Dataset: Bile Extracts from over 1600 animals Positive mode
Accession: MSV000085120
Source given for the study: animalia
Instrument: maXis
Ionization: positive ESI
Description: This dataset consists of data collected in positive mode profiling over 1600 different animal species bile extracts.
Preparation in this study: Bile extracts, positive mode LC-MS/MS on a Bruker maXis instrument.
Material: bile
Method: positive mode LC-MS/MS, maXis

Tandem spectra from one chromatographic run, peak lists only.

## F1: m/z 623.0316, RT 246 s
DOMINANT | 540.0065; 623.0327
MAJOR | 477.9892; 558.0169
MINOR | 331.9527; 393.9703; 413.9765; 415.9739; 455.9868; 475.9941; 541.0106
TRACE | 269.9394; 289.9470; 291.9401; 329.9552; 351.9607; 395.9636; 457.9857

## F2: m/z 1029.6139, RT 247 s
DOMINANT | 494.2927
MAJOR | 464.2802; 495.2964
MINOR | 465.2859; 512.3049
TRACE | 156.0337; 339.2679; 466.2860; 482.2963; 483.2889; 496.2914; 513.3073; 514.3016; 530.3124

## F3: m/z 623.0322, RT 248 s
DOMINANT | 540.0056; 623.0323
MAJOR | 477.9902; 558.0174
MINOR | 289.9448; 331.9556; 393.9697; 413.9774; 415.9733; 455.9861; 475.9924; 541.0074
TRACE | 329.9585; 351.9598; 353.9555; 457.9857; 478.9810; 559.0220

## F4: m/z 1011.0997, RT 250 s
DOMINANT | 464.2811
MAJOR | 482.2920; 522.2845
MINOR | 465.2854; 480.2756; 483.2952; 494.2928; 498.2875; 500.3021; 516.2985
TRACE | 462.2658; 466.2801; 499.2922; 512.3055; 517.3007; 523.2866; 999.6026; 1000.6095

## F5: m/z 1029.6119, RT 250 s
DOMINANT | 494.2927
MAJOR | 464.2794; 495.2946
MINOR | 465.2865; 496.2911; 512.3002
TRACE | 156.0340; 201.1652; 339.2631; 466.2831; 482.2911; 483.3006; 513.3074; 518.2023; 530.3122; 531.3129

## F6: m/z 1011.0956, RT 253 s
DOMINANT | 464.2822
MAJOR | 465.2827; 482.2912; 522.2847
MINOR | 480.2752; 483.2949; 498.2868; 500.3039; 516.2993; 523.2888
TRACE | 462.2650; 466.2820; 494.2924; 501.3091; 512.3019; 517.2997; 999.6040; 1000.6081

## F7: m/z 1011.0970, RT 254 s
DOMINANT | 464.2805
MAJOR | 482.2934; 522.2863
MINOR | 465.2838; 480.2788; 483.2947; 498.2891; 500.3021; 516.2995; 523.2899
TRACE | 462.2686; 466.2815; 494.2924; 499.2896; 501.3065; 512.3005; 524.2828; 999.6045

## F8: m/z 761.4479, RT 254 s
DOMINANT | 464.2808
MAJOR | 465.2825; 522.2853
MINOR | 466.2824; 482.2929; 486.2641; 504.2725; 523.2860
TRACE | 148.0063; 339.2646; 462.2656; 480.2699; 483.3033; 487.2671; 494.2924; 500.2979; 505.2712; 524.2908

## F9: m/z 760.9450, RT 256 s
DOMINANT | 464.2798
MAJOR | 465.2859; 522.2838
MINOR | 466.2864; 482.2922; 486.2642; 504.2754; 523.2905
TRACE | 126.0257; 148.0057; 208.0668; 462.2683; 480.2664; 483.2982; 487.2669; 500.2955; 505.2807; 524.2851

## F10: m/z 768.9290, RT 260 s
DOMINANT | 464.2821
MAJOR | 465.2863
TRACE | 201.1683; 208.0703; 339.2550; 340.2792; 462.2472; 466.2762; 467.2913; 480.2766; 482.2823; 483.3074; 486.2424; 494.2964; 502.2181; 503.2408; 504.2600; 522.2764

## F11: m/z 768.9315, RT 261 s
DOMINANT | 464.2801
MAJOR | 465.2867
MINOR | 466.2820; 522.2864
TRACE | 201.1622; 215.1790; 339.2665; 382.2096; 462.2712; 482.2479; 482.2895; 483.2903; 486.2653; 494.2790; 495.2885; 502.2348; 503.2304; 504.2808

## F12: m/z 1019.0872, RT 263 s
DOMINANT | 464.2800
MAJOR | 465.2825; 482.2919; 522.2831
MINOR | 462.2644; 480.2766; 483.2945; 498.2877; 499.2870; 500.2858; 516.2991
TRACE | 466.2769; 481.2781; 484.2957; 494.2907; 512.3051; 517.3040; 523.2910

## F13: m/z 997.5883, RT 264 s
DOMINANT | 464.2815
MAJOR | 482.2917
MINOR | 465.2849; 500.3025
TRACE | 466.2824; 483.2957; 484.2933; 501.3057; 981.5932

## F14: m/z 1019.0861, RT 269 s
DOMINANT | 464.2804
MAJOR | 465.2867; 482.2906; 522.2871
MINOR | 480.2762; 483.2944; 498.2886; 500.3016; 516.2965; 523.2875
TRACE | 462.2569; 464.1945; 466.2842; 481.2822; 484.2958; 499.2885; 501.3090; 517.2963

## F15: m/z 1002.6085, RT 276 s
DOMINANT | 464.2814
MAJOR | 465.2846
MINOR | 482.2921
TRACE | 339.2668; 466.2829; 467.2843; 483.2957; 500.3013

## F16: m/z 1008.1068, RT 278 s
DOMINANT | 464.2815
MAJOR | 465.2863; 482.2924; 522.2856
MINOR | 313.1548; 466.2815; 483.2977; 498.2882; 500.3041; 516.2985
TRACE | 467.2831; 476.2823; 480.2781; 484.2962; 494.2924; 501.3056; 523.2864; 999.6036

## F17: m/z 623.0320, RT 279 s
DOMINANT | 540.0059; 623.0317
MAJOR | 477.9886; 558.0161
MINOR | 331.9539; 393.9708; 413.9771; 415.9743; 455.9873; 475.9927; 541.0108
TRACE | 287.9486; 289.9431; 311.9480; 333.9469; 351.9586; 457.9824; 478.9845

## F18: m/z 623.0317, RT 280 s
DOMINANT | 540.0063; 623.0313
MAJOR | 477.9900; 558.0176
MINOR | 331.9527; 351.9604; 393.9701; 413.9762; 415.9718; 455.9860; 475.9924; 541.0104
TRACE | 289.9437; 291.9409; 329.9591; 353.9556; 457.9832; 559.0229

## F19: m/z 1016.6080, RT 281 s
DOMINANT | 464.2809
MAJOR | 465.2835; 482.2913
MINOR | 466.2871; 480.2733; 483.2948; 498.2874; 500.3013; 516.2963; 522.2845; 530.3149
TRACE | 462.2641; 476.2823; 484.2899; 494.2939; 499.2927; 501.3033; 512.2999

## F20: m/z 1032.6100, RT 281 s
DOMINANT | 464.2807
MAJOR | 465.2844; 494.2925
MINOR | 482.2928; 495.2959; 512.3019; 530.3138
TRACE | 399.3206; 417.3334; 466.2858; 476.2810; 483.2976; 496.2892; 497.2857; 500.3047; 513.3079; 522.2836; 531.3188

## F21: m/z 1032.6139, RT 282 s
DOMINANT | 464.2811
MAJOR | 465.2857
MINOR | 482.2938; 494.2944
TRACE | 339.2690; 399.3239; 417.3356; 466.2830; 480.2742; 483.2937; 495.2980; 497.2899; 500.3028; 504.2762; 512.3056; 522.2856; 530.3134; 531.3197

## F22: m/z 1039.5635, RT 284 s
DOMINANT | 464.2787; 476.2812
MAJOR | 255.2103; 417.3369; 465.2838; 494.2937
MINOR | 399.3226; 418.3379; 466.2846; 477.2849; 478.2621; 482.2935; 490.2583; 491.2675; 497.2898; 500.3035; 842.4931; 1003.5422

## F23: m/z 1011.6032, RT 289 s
DOMINANT | 464.2795
MAJOR | 476.2828
MINOR | 462.2646; 465.2852; 477.2844; 480.2744; 482.2906
TRACE | 208.0609; 351.2643; 466.2818; 478.2727; 479.2803; 483.2939; 494.2979; 498.2890; 500.3005; 501.3031; 516.3048

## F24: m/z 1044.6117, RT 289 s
DOMINANT | 464.2797; 476.2814; 494.2917
MAJOR | 478.2597; 480.2742; 482.2956; 490.2649; 495.2932; 497.2854; 498.2869; 500.3020; 512.3038; 516.3035; 1004.5480; 1005.5370; 1040.5598
MINOR | 477.2808; 1023.5526

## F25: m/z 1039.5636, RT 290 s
DOMINANT | 255.2114; 478.2614; 490.2618
MAJOR | 464.2812; 491.2640; 496.2733; 985.5316
MINOR | 256.2137; 353.2482; 465.2842; 479.2599; 522.2855; 842.5007; 843.5099; 967.5071; 986.5287; 1003.5421; 1004.5333

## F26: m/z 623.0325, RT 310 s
DOMINANT | 540.0054; 623.0323
MAJOR | 477.9861; 558.0172
MINOR | 331.9557; 351.9604; 393.9681; 413.9749; 415.9674; 455.9860; 475.9941; 541.0108
TRACE | 289.9418; 290.9331; 329.9559; 353.9596; 457.9825; 478.9750

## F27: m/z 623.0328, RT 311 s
DOMINANT | 540.0061; 623.0316
MAJOR | 477.9873; 558.0166
MINOR | 331.9533; 351.9577; 393.9695; 413.9723; 415.9745; 455.9855; 475.9942; 541.0076
TRACE | 289.9423; 290.9249; 353.9553; 395.9704; 457.9767; 478.9880

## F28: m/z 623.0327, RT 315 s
DOMINANT | 540.0062; 623.0316
MAJOR | 477.9873; 558.0172
MINOR | 331.9518; 393.9694; 413.9765; 415.9715; 455.9886; 475.9933; 541.0097
TRACE | 289.9419; 351.9597; 353.9576; 373.9662; 395.9670; 457.9790; 478.9862

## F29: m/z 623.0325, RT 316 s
DOMINANT | 540.0068; 623.0323
MAJOR | 477.9889; 558.0168
MINOR | 331.9541; 393.9686; 413.9750; 415.9709; 455.9879; 475.9908; 541.0104
TRACE | 274.9342; 287.9467; 289.9448; 290.9277; 351.9598; 457.9857; 478.9855

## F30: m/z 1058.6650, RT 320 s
DOMINANT | 506.3285
MAJOR | 507.3320
MINOR | 504.3139; 524.3373
TRACE | 459.3450; 481.2960; 505.3170; 508.3289; 522.3232; 525.3383; 542.3496

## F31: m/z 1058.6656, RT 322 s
DOMINANT | 506.3287
MINOR | 504.3121; 507.3316; 524.3385
TRACE | 201.1654; 459.3410; 481.2942; 505.3159; 508.3330; 522.3241; 525.3423

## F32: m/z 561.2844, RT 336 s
DOMINANT | 435.2851
MAJOR | 417.2732; 543.2734; 561.2853
MINOR | 140.0718; 148.0051; 148.9886; 287.2012; 418.2773; 436.2916; 528.3157; 544.2737; 559.3196
TRACE | 215.1832; 395.2927; 407.2817; 453.2974; 545.2692

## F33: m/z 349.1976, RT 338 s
DOMINANT | 349.1976
TRACE | 112.1208; 135.1259; 136.1313; 149.1363; 163.0580; 163.1407; 176.0638; 213.1687; 236.2394

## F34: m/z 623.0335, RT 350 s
DOMINANT | 540.0081; 623.0312
MAJOR | 477.9911; 558.0193
MINOR | 331.9516; 393.9706; 413.9731; 415.9697; 455.9855; 475.9942; 541.0032
TRACE | 269.9375; 289.9460; 351.9629; 353.9579; 373.9663; 457.9818; 478.9810

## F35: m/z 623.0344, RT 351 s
DOMINANT | 540.0076; 623.0309
MAJOR | 477.9875
MINOR | 393.9702; 413.9794; 415.9717; 455.9876; 475.9930; 558.0158
TRACE | 184.0764; 269.9377; 289.9402; 329.9521; 331.9537; 351.9587; 411.9764; 540.9952; 559.0264

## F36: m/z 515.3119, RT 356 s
DOMINANT | 459.2474
MAJOR | 104.1108
MINOR | 146.9858; 208.0651; 313.2714; 462.2639
TRACE | 109.1002; 126.0226; 184.0750; 196.0290; 213.1673; 255.2133; 295.2422; 337.2495; 460.2496; 463.2671; 464.2865; 480.2715

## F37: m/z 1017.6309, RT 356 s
DOMINANT | 496.3373; 518.3157
MAJOR | 104.1113; 184.0743; 459.2505; 519.3233
MINOR | 460.2495; 464.2838; 480.2792; 497.3394; 498.2884; 520.2683; 522.3457
TRACE | 462.2809; 463.2902; 504.2642; 521.2706; 522.2569

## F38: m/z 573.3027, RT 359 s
DOMINANT | 184.0755
MAJOR | 313.2722
MINOR | 104.1110; 155.0129; 185.0775; 314.2722; 399.3232
TRACE | 125.0041; 141.0246; 173.0233; 261.0341; 263.2396; 313.1943; 381.3068; 400.3205; 570.3532; 571.3199; 571.3754

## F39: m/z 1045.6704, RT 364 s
DOMINANT | 509.3279
MAJOR | 464.2794; 465.3005; 491.3198; 510.3317
MINOR | 429.3698; 466.3020; 482.3603
TRACE | 104.1110; 411.3602; 430.3711; 466.2636; 492.3196; 496.3379; 497.3382; 502.2867; 511.3188; 522.3621

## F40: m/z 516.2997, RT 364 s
DOMINANT | 184.0760
MAJOR | 104.1094; 208.0668; 337.2487; 462.2649
MINOR | 125.0018; 126.0239; 147.1202; 159.1123; 185.0827; 196.0248; 203.1759; 215.1834; 229.2017; 459.2366; 463.2654; 464.2764; 465.2984

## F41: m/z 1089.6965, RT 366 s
DOMINANT | 509.3273
MAJOR | 510.3318
MINOR | 429.3710; 491.3169
TRACE | 411.3583; 430.3742; 487.3604; 492.3203; 493.3133; 511.3333; 512.3260; 522.3514; 544.2762; 544.3334; 589.3188

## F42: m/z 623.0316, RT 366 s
DOMINANT | 540.0043; 623.0312
MAJOR | 477.9880; 558.0168; 601.3065
MINOR | 331.9536; 351.9627; 393.9709; 413.9750; 415.9716; 455.9852; 475.9934; 541.0036; 602.3120
TRACE | 289.9434; 373.9667; 457.9830; 583.3000

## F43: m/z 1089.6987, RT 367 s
DOMINANT | 509.3291
MAJOR | 510.3300
MINOR | 429.3727; 491.3177
TRACE | 104.1106; 411.3619; 430.3732; 492.3081; 493.3235; 511.3281; 522.3511; 544.2825; 544.3349; 545.2715; 589.3126

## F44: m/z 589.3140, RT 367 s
DOMINANT | 589.3133
MAJOR | 142.9406
TRACE | 113.0227; 121.1068; 143.9387; 144.9413; 150.0612; 160.9489; 184.0768; 215.1833; 330.1816; 347.2578; 371.2108; 469.3476; 469.3770; 489.3494; 533.2506; 569.2604

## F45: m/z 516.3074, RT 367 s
DOMINANT | 104.1119; 184.0735
MAJOR | 126.0214; 208.0649; 337.2455; 459.2442; 462.2690
MINOR | 105.1141; 161.1366; 187.1508; 196.0243; 201.1604; 213.1592; 227.1801; 255.2144; 295.2440; 463.2646; 465.2968

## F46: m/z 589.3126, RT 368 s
DOMINANT | 589.3123
MAJOR | 142.9414
MINOR | 184.0735
TRACE | 104.1111; 131.0905; 141.0111; 159.0253; 160.9518; 188.1459; 204.1327; 266.1966; 317.1763; 327.2804; 367.2212; 414.3164; 473.2571; 475.2849; 587.2848

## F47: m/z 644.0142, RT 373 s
DOMINANT | 341.3027
MINOR | 140.0721; 170.0816; 184.0756; 188.0975; 189.1020; 220.0418; 342.3082; 542.3224; 589.3268
TRACE | 122.0670; 335.1069; 341.2478; 342.2811; 365.1293; 560.2899; 587.3151; 601.3186

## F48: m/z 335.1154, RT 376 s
DOMINANT | 149.0267
MINOR | 150.0287; 245.0692; 299.1162
TRACE | 96.0851; 139.0852; 148.9856; 163.1572; 165.0786; 333.1961

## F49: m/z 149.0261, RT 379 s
DOMINANT | 121.0329; 149.0255
TRACE | 111.0479; 120.9859; 122.0252

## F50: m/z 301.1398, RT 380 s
DOMINANT | 301.1367
MINOR | 190.9668; 271.0836
TRACE | 96.0888; 121.0963; 129.0212; 145.1087; 155.0939; 167.0597; 171.1131; 172.1208; 202.0143; 213.0458; 228.9737; 253.0757; 272.0924; 294.1024; 297.0653

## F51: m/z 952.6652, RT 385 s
DOMINANT | 546.3508
MAJOR | 487.2762
MINOR | 104.1108; 547.3557
TRACE | 140.0680; 341.2998; 488.1825; 488.2841; 489.2703; 506.3699; 544.2723; 545.2604; 547.2184; 547.2549; 547.2943; 548.2295; 548.3683; 886.8357

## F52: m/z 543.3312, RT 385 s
DOMINANT | 543.3275
MAJOR | 357.2390; 487.2776
MINOR | 104.1110; 146.9836; 341.3012; 499.3381
TRACE | 140.0672; 184.0781; 358.2367; 443.2682; 481.3236; 487.2076; 488.2768; 499.2896; 500.3390; 525.3226; 541.3176

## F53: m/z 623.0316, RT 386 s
DOMINANT | 540.0052; 623.0322
MAJOR | 477.9890; 558.0175
MINOR | 331.9510; 351.9635; 393.9698; 413.9723; 415.9740; 455.9870; 475.9940
TRACE | 165.0920; 289.9414; 291.9396; 353.9554; 457.9815; 539.9070; 541.0057

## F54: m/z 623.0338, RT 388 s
DOMINANT | 540.0047; 623.0341
MAJOR | 477.9885; 558.0171
MINOR | 165.0926; 289.9437; 331.9480; 351.9598; 393.9702; 413.9699; 415.9742; 455.9896; 475.9948; 541.0105
TRACE | 248.9823; 352.9438; 373.9586; 457.9831

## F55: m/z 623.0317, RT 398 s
DOMINANT | 540.0052; 623.0307
MAJOR | 283.0195; 341.3058; 477.9889; 558.0153
MINOR | 265.0084; 331.9520; 393.9695; 413.9798; 415.9702; 443.2542; 455.9899; 475.9942; 541.0022
TRACE | 269.9370; 342.3084; 351.9601

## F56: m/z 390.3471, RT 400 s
DOMINANT | 390.3452
MINOR | 126.0248; 139.0747
TRACE | 107.0944; 108.0212; 113.0652; 126.0708; 149.1322; 150.0935; 203.1588; 225.0362; 249.1966; 250.1894; 278.2179; 287.1828; 299.0498; 320.3262; 362.3501

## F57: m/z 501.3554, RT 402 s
DOMINANT | 501.3561
MAJOR | 126.0256; 339.2649; 464.2799
MINOR | 133.1068; 135.1196; 147.1239; 161.1385; 175.1497; 201.1595; 208.0684; 211.1430; 215.1835; 321.2541; 465.2539; 465.2904
TRACE | 107.0940; 209.0712

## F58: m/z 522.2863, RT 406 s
DOMINANT | 184.0767
MAJOR | 148.0051
MINOR | 104.1122; 185.0747; 486.2614
TRACE | 159.1230; 168.0837; 190.0254; 201.1336; 267.1742; 268.1777; 295.2010; 314.2766; 341.3060; 361.2513; 365.2797; 487.2723; 488.2415

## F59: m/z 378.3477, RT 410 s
DOMINANT | 378.3465
MINOR | 139.0786
TRACE | 95.0890; 97.0728; 128.0690; 131.0989; 141.0903; 147.1215; 155.0816; 175.1424; 189.1237; 203.1818; 213.1544; 269.2296; 287.2311; 308.3283; 308.3639; 335.2192

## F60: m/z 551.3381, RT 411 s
DOMINANT | 184.0751
MINOR | 104.1128; 435.3628; 453.3665; 454.3582; 471.3704
TRACE | 98.9901; 125.0072; 145.1043; 171.1211; 185.0797; 231.1766; 255.2103; 299.1000; 436.3600; 453.3195; 472.3520; 472.3940

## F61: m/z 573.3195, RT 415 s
DOMINANT | 573.3215
MAJOR | 142.9417
TRACE | 104.1088; 133.0505; 136.0868; 141.0793; 142.8853; 159.1132; 160.9447; 184.0713; 191.1777; 211.0497; 213.0823; 369.2498; 397.3139; 515.3089; 570.3054; 571.2962

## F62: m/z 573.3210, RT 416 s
DOMINANT | 573.3152
MAJOR | 142.9395; 515.3184
MINOR | 140.0627; 184.0716; 571.2853
TRACE | 104.1085; 109.1050; 144.9383; 146.9903; 171.1188; 207.9902; 211.0354; 237.1441; 301.1412; 369.3162; 516.3107; 570.2845

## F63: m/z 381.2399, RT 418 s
DOMINANT | 184.0723
MINOR | 125.0001; 211.1534; 378.3438
TRACE | 105.0700; 110.0917; 119.0371; 149.1031; 149.1289; 159.1100; 160.1278; 171.1106; 172.1102; 173.1439; 185.0780; 193.1089; 197.1388; 245.1857

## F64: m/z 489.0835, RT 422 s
DOMINANT | 149.0269
MAJOR | 190.9667; 192.9672; 245.0123; 299.1219; 486.1104; 487.1195; 489.0842
MINOR | 172.9587; 174.9526; 184.0781; 245.0769; 247.0109; 263.0476; 300.1258; 319.1090; 320.1011
TRACE | 171.0128

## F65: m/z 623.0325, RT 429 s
DOMINANT | 540.0050; 623.0326
MAJOR | 477.9884; 558.0151
MINOR | 331.9555; 351.9615; 393.9677; 413.9731; 415.9671; 455.9907; 475.9905; 541.0107
TRACE | 269.9339; 290.9302; 353.9432; 373.9625; 457.9753; 559.0202

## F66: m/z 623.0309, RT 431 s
DOMINANT | 540.0058; 623.0317
MAJOR | 477.9900; 558.0203
MINOR | 331.9535; 393.9703; 413.9746; 415.9668; 455.9860; 475.9968; 541.0041
TRACE | 269.9372; 287.9439; 289.9398; 290.9277; 311.9537; 351.9534; 457.9770

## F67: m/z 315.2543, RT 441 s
DOMINANT | 184.0749; 236.2365
MINOR | 228.2339; 236.2108; 237.2432
TRACE | 105.0775; 125.0042; 135.1177; 185.0628; 246.0980; 250.1287; 254.1547; 313.2077

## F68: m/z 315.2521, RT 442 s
DOMINANT | 184.0726
MAJOR | 236.2383
MINOR | 185.0748; 237.2431; 315.2549
TRACE | 124.9995; 149.0288; 186.0816; 191.1278; 224.0150; 228.2342; 313.2327

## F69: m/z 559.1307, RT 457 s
DOMINANT | 559.1285
TRACE | 149.0172; 150.0264; 156.0651; 159.0830; 184.0719; 203.0677; 204.0744; 223.0654; 225.0496; 227.0391; 262.1177; 286.0103; 299.0560; 301.0584; 356.0677; 357.0669; 503.2555

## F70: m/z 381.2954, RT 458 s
DOMINANT | 381.2949
MINOR | 145.1035; 159.1215
TRACE | 95.0830; 109.1046; 121.1043; 131.0895; 133.1041; 147.1215; 157.1037; 171.0374; 171.1173; 173.1016; 211.1500; 219.1855; 241.1877; 295.1931; 342.2368

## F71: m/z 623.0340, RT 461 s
DOMINANT | 540.0072; 623.0310
MAJOR | 393.9737; 477.9898
MINOR | 289.9417; 331.9541; 413.9744; 415.9715; 455.9880; 475.9934; 541.0032; 558.0154
TRACE | 248.9810; 269.9376; 329.9613; 351.9650; 416.9604; 457.9798

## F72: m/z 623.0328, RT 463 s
DOMINANT | 540.0060; 623.0311
MAJOR | 393.9730; 477.9909; 558.0164
MINOR | 331.9545; 351.9600; 353.9536; 413.9844; 415.9725; 455.9917; 475.9883; 541.0095; 559.0237
TRACE | 287.9491; 289.9362; 291.9333; 329.9584

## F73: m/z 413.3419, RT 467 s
DOMINANT | 413.3385
MINOR | 95.0959; 107.0905; 123.1188; 133.1053; 157.1031; 159.1230; 161.1358; 171.1216; 173.1323; 175.1141; 189.1678; 197.1335; 201.1339; 207.1425; 227.1427; 377.3133; 395.3307

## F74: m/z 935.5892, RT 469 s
DOMINANT | 577.2770
MAJOR | 355.1843; 578.2855
MINOR | 356.1302
TRACE | 184.0165; 184.0636; 200.9489; 218.9232; 245.0788; 336.8949; 344.1330; 356.1874; 357.2001; 363.2222; 381.3005; 575.2744; 579.2474; 579.2931
